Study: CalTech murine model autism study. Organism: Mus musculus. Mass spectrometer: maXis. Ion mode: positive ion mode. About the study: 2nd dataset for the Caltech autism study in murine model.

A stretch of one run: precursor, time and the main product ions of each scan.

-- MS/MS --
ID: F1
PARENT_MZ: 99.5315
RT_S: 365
M/Z,RA
79.0208,29
87.0036,100
88.0227,40
90.9480,31
96.0091,45
97.0294,32

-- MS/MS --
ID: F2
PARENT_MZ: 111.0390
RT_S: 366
M/Z,RA
84.9959,15
87.0050,100
88.0108,20
88.0247,14
90.0758,8
96.0136,52
97.0313,14
98.0090,40
99.0147,32
99.9358,13
100.0132,17
101.0308,16
108.0245,18
109.0216,42

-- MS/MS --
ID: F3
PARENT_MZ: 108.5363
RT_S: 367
M/Z,RA
81.0709,46
86.0071,49
87.0037,100
91.0055,21
104.0134,53
105.9992,53
107.0180,29

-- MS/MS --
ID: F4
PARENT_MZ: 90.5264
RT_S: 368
M/Z,RA
79.0126,12
87.0029,56
88.0241,100

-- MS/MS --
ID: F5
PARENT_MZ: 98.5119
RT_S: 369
M/Z,RA
87.0047,58
95.0117,28
96.0087,100

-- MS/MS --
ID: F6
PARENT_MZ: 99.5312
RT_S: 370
M/Z,RA
87.0034,100
88.0244,17
96.0107,37
97.0103,19
97.0310,30
98.0193,23

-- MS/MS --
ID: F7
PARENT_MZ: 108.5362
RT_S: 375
M/Z,RA
87.0055,26
95.5098,13
97.1375,5
97.5138,48
98.0204,16
98.5119,100
106.5189,44

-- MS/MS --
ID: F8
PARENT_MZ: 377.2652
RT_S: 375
M/Z,RA
81.0695,12
88.0393,9
89.0592,15
134.0914,9
136.0145,9
138.8998,8
151.0931,11
163.0018,10
178.9870,8
180.9992,10
195.1207,16
215.9978,8
258.9268,8
261.2523,16
264.2698,10
280.9263,13
298.0020,9
312.1228,10
329.1939,12
331.2061,9
353.9334,9
377.2640,100

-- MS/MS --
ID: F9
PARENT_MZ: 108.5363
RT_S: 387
M/Z,RA
77.0021,42
79.0173,35
80.0490,33
86.0054,100
87.0032,31
89.9637,36
98.0125,38
98.9496,21

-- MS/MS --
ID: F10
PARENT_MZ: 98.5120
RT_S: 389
M/Z,RA
87.0055,100
96.0092,75
97.0098,50

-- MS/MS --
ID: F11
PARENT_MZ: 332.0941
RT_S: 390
M/Z,RA
119.0858,10
125.0316,8
158.9831,10
180.9816,8
211.0500,13
215.0399,9
243.0906,8
254.9891,8
280.2323,9
289.1477,8
292.0835,10
296.0787,8
314.0921,16
332.0943,100

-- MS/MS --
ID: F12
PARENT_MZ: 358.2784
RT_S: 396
M/Z,RA
76.0229,8
79.0230,12
81.0636,15
116.0386,9
137.0807,12
154.9451,8
204.8954,12
230.8952,10
254.2848,21
261.0542,10
268.2931,10
288.9298,10
297.1067,10
313.2007,12
314.2439,14
329.1826,9
336.8947,10
339.6727,11
356.0839,11
356.2533,16
356.3131,11
358.2767,100

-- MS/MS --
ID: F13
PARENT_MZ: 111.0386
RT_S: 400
M/Z,RA
77.9978,66
82.9967,50
87.0028,95
88.0038,24
88.0226,44
96.0099,100
99.0152,24
105.0150,29

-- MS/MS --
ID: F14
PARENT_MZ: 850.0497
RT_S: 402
M/Z,RA
119.0421,12
184.0742,48
421.6743,12
431.9557,18
432.9308,10
478.3359,12
517.9942,12
523.9385,11
543.9503,20
557.1226,10
564.2303,15
589.5207,11
591.5239,10
611.1628,11
625.5117,13
641.2076,10
648.3010,12
655.5840,12
675.9883,23
788.5106,10
807.9977,100
809.0056,18

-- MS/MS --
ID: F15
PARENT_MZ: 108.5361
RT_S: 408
M/Z,RA
86.0073,78
95.0114,100
96.0111,89
98.8864,33

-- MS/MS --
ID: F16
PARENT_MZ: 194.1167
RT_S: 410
M/Z,RA
81.0713,12
109.1030,7
135.0447,22
150.1029,5
182.0455,12
194.1204,100

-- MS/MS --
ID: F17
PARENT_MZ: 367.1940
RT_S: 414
M/Z,RA
86.0861,4
165.0143,3
209.0659,3
219.1409,3
247.0194,4
251.1612,3
261.1295,3
288.9082,3
291.9335,4
307.1215,3
317.2083,6
318.2025,5
326.2500,3
330.2402,4
332.0857,4
341.2200,3
356.2715,3
365.1337,18
365.1682,6
365.1953,5
365.2647,3
367.1947,100

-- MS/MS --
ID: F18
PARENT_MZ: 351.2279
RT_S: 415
M/Z,RA
79.0512,7
88.0380,7
95.0162,5
128.0186,9
154.9387,5
179.0299,9
181.1207,8
184.0743,13
271.2003,7
280.0254,5
287.2051,8
303.1875,6
309.2444,6
313.0419,6
316.0999,12
317.1808,7
318.7194,5
322.8966,6
326.0936,7
327.1555,7
331.2994,13
351.2281,100

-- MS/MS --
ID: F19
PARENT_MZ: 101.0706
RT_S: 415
M/Z,RA
79.0162,21
88.0242,13
89.0120,7
97.0290,10
101.0690,100

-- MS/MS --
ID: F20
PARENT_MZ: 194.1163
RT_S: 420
M/Z,RA
135.0455,35
135.0709,8
136.0450,10
159.1142,8
170.9530,5
171.0309,9
181.1109,24
194.1152,100

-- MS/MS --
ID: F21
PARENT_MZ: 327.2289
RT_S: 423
M/Z,RA
83.0884,17
91.0523,14
107.0848,17
109.0857,19
113.0600,14
117.0620,16
121.1004,19
125.1346,15
139.0815,19
147.0516,20
161.1322,15
165.0906,14
191.1022,14
203.1471,20
213.1322,16
224.1309,18
229.1362,17
286.3042,26
286.3198,25
287.1052,16
287.1324,23
327.2322,100

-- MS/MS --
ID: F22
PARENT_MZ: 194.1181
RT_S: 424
M/Z,RA
107.0400,11
135.0185,13
135.0422,81
157.0209,17
160.0442,12
169.0204,11
170.9684,19
181.1026,23
188.9647,14
194.1155,100

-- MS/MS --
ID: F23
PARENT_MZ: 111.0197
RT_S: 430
M/Z,RA
82.9953,25
87.0042,100
88.0207,21
89.0862,23
96.0719,18
99.0130,62
99.9468,13
105.0126,44

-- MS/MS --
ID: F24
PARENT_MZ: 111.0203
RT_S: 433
M/Z,RA
77.9957,13
79.0195,14
87.0054,100
88.0044,33
88.0242,12
92.8970,12
96.0091,60
97.0086,33
98.0042,12
99.0146,15
99.9477,11
105.0097,15
107.0098,10

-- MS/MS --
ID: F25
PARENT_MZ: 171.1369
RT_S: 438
M/Z,RA
96.9382,5
101.0590,7
129.0897,7
130.0614,9
148.9788,9
153.1241,6
158.0551,13
164.0444,12
171.1359,100

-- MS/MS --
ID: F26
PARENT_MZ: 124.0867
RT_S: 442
M/Z,RA
120.1221,11
124.0861,100

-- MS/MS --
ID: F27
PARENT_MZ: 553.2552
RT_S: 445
M/Z,RA
173.1353,3
179.0051,6
236.0107,5
247.1541,3
264.1285,3
296.1888,4
311.1893,4
343.1914,5
362.1956,3
369.6789,4
373.2870,4
394.7594,4
412.2845,4
419.1794,6
432.1223,5
463.3113,6
491.1912,4
501.7065,4
507.8710,4
526.9817,7
537.4989,5
553.2552,100

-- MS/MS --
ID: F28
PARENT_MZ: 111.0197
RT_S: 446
M/Z,RA
79.0198,14
83.0627,12
87.0027,100
88.0010,22
96.0088,76
97.0087,68
97.0234,35
97.9889,10
99.0140,25
105.0149,15

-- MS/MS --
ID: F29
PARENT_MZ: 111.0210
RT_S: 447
M/Z,RA
77.9976,17
87.0045,100
88.0033,16
96.0100,75
97.0096,20
98.0129,10
106.0151,25
109.0213,30

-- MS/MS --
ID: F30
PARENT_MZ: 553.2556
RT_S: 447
M/Z,RA
89.0960,3
95.0522,4
133.9735,4
181.0968,4
192.0294,3
240.0282,4
248.1509,4
331.2126,4
333.9336,4
337.0836,5
369.3374,5
372.2300,4
476.0983,4
478.3277,5
490.7920,3
525.6522,5
527.4980,4
533.2823,3
538.9881,4
540.0038,7
550.5490,4
553.2543,100

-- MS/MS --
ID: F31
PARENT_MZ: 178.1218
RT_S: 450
M/Z,RA
101.0010,4
118.9989,4
120.0652,7
149.0146,10
176.0804,12
178.1207,100

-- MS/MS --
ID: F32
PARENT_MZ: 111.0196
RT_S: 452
M/Z,RA
87.0050,100
88.0003,24
96.0097,33
97.0097,57
99.0135,26
105.9171,18
106.0165,36
106.1243,17

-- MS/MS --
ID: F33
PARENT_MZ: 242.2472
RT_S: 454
M/Z,RA
97.1046,13
128.9545,10
158.9854,6
170.0837,16
198.9905,13
205.2010,18
211.0829,15
242.2461,100

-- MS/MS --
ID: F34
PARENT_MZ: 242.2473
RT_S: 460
M/Z,RA
128.9677,7
207.1428,18
242.2473,100

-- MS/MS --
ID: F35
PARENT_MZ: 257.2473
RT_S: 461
M/Z,RA
83.0819,7
85.1027,13
86.0956,8
89.0613,8
103.0761,7
111.0817,6
152.9941,6
153.1260,7
164.9780,9
185.1547,8
192.9403,12
214.0973,7
214.9922,9
221.0107,9
241.0918,7
257.2468,100

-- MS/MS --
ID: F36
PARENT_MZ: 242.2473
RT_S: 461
M/Z,RA
126.1300,5
162.0102,9
222.9613,8
242.2491,100

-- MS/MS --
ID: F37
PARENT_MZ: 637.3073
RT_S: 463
M/Z,RA
119.0825,2
147.1181,8
169.0796,2
185.1405,2
187.1111,2
239.0508,3
301.2127,4
313.2066,3
331.2145,4
337.0267,19
338.0240,3
393.0824,16
447.1126,2
469.1087,3
525.1829,15
526.1769,2
581.1783,2
581.2430,56
582.2443,21
583.2493,2
584.2658,2
637.3060,100

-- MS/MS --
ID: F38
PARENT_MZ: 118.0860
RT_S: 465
M/Z,RA
93.9604,9
118.0877,100

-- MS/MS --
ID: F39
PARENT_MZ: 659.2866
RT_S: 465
M/Z,RA
168.0669,2
179.9775,3
214.0614,2
245.1193,2
351.2331,2
354.1949,2
361.1887,2
371.1934,2
408.7760,2
413.1086,2
476.1796,2
487.9726,3
514.8260,2
518.2204,2
569.2704,2
577.5175,2
595.1763,4
629.1761,2
636.2868,3
657.4256,2
657.6096,2
659.2847,100

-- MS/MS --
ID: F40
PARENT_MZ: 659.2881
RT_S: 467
M/Z,RA
145.1190,14
274.0877,14
305.9176,13
312.0530,13
312.1978,12
344.1176,13
346.7473,17
352.2245,14
378.0046,14
400.3012,18
445.2068,18
451.1322,20
454.4286,12
476.3166,13
479.3749,14
527.0165,16
595.4393,12
596.1790,22
597.4052,15
608.7889,12
656.3679,16
659.2880,100

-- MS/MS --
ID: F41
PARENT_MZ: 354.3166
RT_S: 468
M/Z,RA
79.0007,7
85.1028,8
113.0768,7
125.0000,7
131.0892,10
135.0449,9
147.0872,8
151.1016,8
167.0325,10
177.1355,11
184.0741,42
184.9224,11
243.0423,8
264.2683,8
281.1029,8
298.0916,11
331.2398,8
331.3009,43
332.2903,8
334.6848,13
343.2734,10
354.3203,100

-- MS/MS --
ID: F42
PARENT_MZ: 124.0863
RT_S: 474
M/Z,RA
123.0431,12
123.0583,13
123.0900,36
123.9619,8
124.0208,11
124.0373,10
124.0648,12
124.0865,100

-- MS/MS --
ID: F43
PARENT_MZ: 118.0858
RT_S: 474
M/Z,RA
78.0056,7
118.0862,100

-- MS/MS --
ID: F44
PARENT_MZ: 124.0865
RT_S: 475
M/Z,RA
79.0187,8
83.0585,5
97.0312,5
100.0356,7
108.9612,7
115.9647,7
124.0848,100

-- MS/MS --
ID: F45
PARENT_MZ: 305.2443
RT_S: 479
M/Z,RA
162.0126,9
162.0637,9
303.1801,11
305.2478,100

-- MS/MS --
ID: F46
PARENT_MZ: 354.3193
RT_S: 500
M/Z,RA
75.0256,33
87.0260,33
95.0201,40
109.1001,36
113.0738,30
115.0581,49
117.0738,30
145.1094,40
147.0874,46
149.0952,31
153.1611,29
185.0760,43
200.1101,37
232.0840,40
262.2414,36
313.2853,60
315.2895,36
319.2365,30
331.2963,100
343.7894,77
349.3116,53
352.2063,30

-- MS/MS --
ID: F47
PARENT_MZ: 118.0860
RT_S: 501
M/Z,RA
116.9699,23
117.9607,16
118.0839,100

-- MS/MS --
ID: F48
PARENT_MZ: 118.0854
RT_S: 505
M/Z,RA
103.9389,6
118.0845,100

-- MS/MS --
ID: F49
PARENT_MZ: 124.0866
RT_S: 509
M/Z,RA
123.0446,17
123.0880,17
124.0048,5
124.0347,7
124.0860,100

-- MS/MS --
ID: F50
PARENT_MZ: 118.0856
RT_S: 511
M/Z,RA
117.9761,13
118.0875,100

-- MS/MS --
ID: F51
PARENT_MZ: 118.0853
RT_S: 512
M/Z,RA
116.9733,13
117.9764,7
118.0011,6
118.0858,100

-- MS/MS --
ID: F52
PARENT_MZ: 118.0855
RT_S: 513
M/Z,RA
116.9708,29
117.9588,15
118.0865,100

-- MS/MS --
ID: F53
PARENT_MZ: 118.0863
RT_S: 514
M/Z,RA
95.0133,10
118.0860,100

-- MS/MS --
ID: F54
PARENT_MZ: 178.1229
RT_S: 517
M/Z,RA
91.0544,6
101.0035,5
115.0518,8
119.0481,11
149.0229,5
173.9446,5
178.1203,100

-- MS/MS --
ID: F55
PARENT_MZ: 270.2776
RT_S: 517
M/Z,RA
133.0753,11
143.0740,8
205.0102,8
225.0917,5
228.1113,7
235.0188,11
270.2759,100

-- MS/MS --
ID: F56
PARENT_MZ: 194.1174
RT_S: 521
M/Z,RA
135.0424,5
136.0452,7
152.0325,5
152.0955,5
153.0746,6
159.9895,4
167.0672,6
177.1080,9
194.1149,100

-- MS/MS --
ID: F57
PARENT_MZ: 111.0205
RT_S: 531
M/Z,RA
78.9947,6
87.0036,50
88.0049,32
90.9990,15
92.0412,12
92.9058,11
96.0086,63
97.0103,70
99.0164,12
100.0115,65
100.0349,17
106.0142,100
107.0111,14
109.0192,33

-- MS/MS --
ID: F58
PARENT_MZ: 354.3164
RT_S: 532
M/Z,RA
77.0064,20
117.9584,10
121.0694,14
132.0925,11
135.0817,11
167.0750,15
184.0747,13
245.2305,18
257.2294,12
283.8938,11
291.1860,10
295.1783,10
296.2855,13
308.8917,10
313.2924,13
314.7852,10
331.2933,31
331.8326,12
334.1272,26
337.2348,15
352.0969,11
354.3163,100

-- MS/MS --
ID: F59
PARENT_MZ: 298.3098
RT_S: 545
M/Z,RA
101.0588,3
151.0976,3
197.1602,3
211.0621,6
216.0943,4
219.1031,3
256.9163,4
298.3075,100

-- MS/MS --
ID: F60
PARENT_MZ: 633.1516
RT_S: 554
M/Z,RA
91.0408,4
223.0653,5
224.0669,5
225.0460,9
234.1268,4
262.1386,3
299.0670,3
301.0623,3
359.0380,3
371.1037,6
372.1041,7
373.1089,7
431.0851,8
432.0821,3
447.1247,4
565.5476,4
571.3758,5
629.5098,3
629.5549,7
630.4517,9
631.4742,5
633.1512,100
